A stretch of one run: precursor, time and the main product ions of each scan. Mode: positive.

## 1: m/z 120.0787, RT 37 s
-----
78.981; 8,
91.053; 12,
102.015; 9,
120.079; 100
-----

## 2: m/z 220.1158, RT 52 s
-----
77.040; 5,
85.067; 5,
90.054; 29,
91.058; 3,
98.022; 4,
100.986; 6,
124.065; 6,
146.058; 5,
150.006; 4,
154.942; 5,
161.126; 7,
165.046; 5,
174.113; 12,
177.964; 4,
178.120; 8,
184.093; 34,
195.125; 4,
197.925; 4,
201.069; 4,
202.048; 7,
202.104; 18,
203.927; 5,
218.102; 4,
220.118; 100
-----

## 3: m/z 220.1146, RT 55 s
-----
90.053; 10,
116.030; 6,
131.000; 8,
136.930; 7,
141.065; 5,
143.989; 6,
146.994; 6,
156.034; 8,
174.992; 8,
178.926; 5,
185.098; 8,
190.988; 7,
193.035; 6,
195.049; 6,
196.956; 6,
202.086; 5,
203.182; 7,
205.194; 7,
216.192; 8,
217.100; 6,
220.113; 100
-----

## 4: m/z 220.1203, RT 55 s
-----
90.054; 31,
95.044; 6,
132.973; 9,
156.100; 10,
168.030; 6,
168.926; 7,
174.112; 6,
177.010; 6,
178.948; 8,
184.094; 14,
196.020; 7,
202.105; 17,
203.114; 8,
204.081; 4,
218.090; 7,
218.106; 8,
220.118; 100
-----

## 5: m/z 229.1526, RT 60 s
-----
128.939; 24,
128.952; 33,
142.970; 29,
186.951; 25,
188.127; 27,
199.959; 37,
204.966; 90,
217.061; 43,
217.959; 25,
219.052; 56,
229.152; 100
-----

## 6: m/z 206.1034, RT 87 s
-----
117.059; 6,
118.062; 9,
130.065; 5,
132.078; 5,
142.063; 10,
143.048; 7,
143.069; 9,
143.971; 6,
144.074; 5,
146.060; 27,
147.065; 5,
149.094; 4,
149.122; 4,
159.089; 13,
182.979; 5,
186.970; 6,
188.066; 100,
189.070; 14,
194.954; 5
-----

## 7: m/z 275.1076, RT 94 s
-----
181.003; 4,
209.949; 9,
218.998; 5,
230.941; 7,
251.992; 4,
253.035; 4,
255.903; 5,
255.967; 7,
256.900; 3,
259.105; 6,
260.111; 6,
272.991; 3,
275.108; 100
-----

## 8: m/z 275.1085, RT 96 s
-----
116.075; 5,
184.080; 4,
186.033; 3,
190.948; 3,
214.987; 2,
231.082; 12,
232.088; 3,
246.891; 3,
253.028; 3,
254.900; 2,
257.957; 4,
259.114; 5,
268.010; 3,
275.107; 100
-----

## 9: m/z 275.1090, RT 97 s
-----
84.041; 3,
154.891; 5,
161.906; 3,
202.954; 2,
212.950; 4,
215.086; 3,
235.024; 4,
237.960; 5,
250.929; 2,
251.987; 3,
260.097; 3,
266.921; 3,
275.107; 100
-----

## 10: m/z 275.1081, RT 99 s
-----
84.959; 5,
123.039; 4,
129.102; 4,
166.974; 5,
178.917; 3,
214.916; 4,
215.090; 4,
229.995; 5,
231.080; 10,
233.975; 5,
252.890; 3,
252.963; 3,
258.139; 5,
275.108; 100
-----

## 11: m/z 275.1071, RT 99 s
-----
157.986; 4,
194.942; 5,
197.016; 5,
197.075; 3,
206.057; 6,
214.917; 4,
223.977; 5,
231.950; 3,
236.959; 3,
249.990; 5,
259.109; 8,
275.108; 100
-----

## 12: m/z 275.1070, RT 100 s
-----
97.063; 4,
117.057; 5,
129.065; 3,
137.041; 6,
140.983; 6,
166.972; 4,
203.015; 3,
217.099; 4,
231.081; 7,
232.964; 5,
252.953; 6,
259.111; 4,
269.132; 4,
275.110; 100
-----

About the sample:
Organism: Homo sapiens
Mass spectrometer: maXis impact HD
Study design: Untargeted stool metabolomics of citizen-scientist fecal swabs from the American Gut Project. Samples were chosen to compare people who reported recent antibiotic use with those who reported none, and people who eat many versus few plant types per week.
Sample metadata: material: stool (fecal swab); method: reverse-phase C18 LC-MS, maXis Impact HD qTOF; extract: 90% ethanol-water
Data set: American Gut Phase 1 - Metabolomics
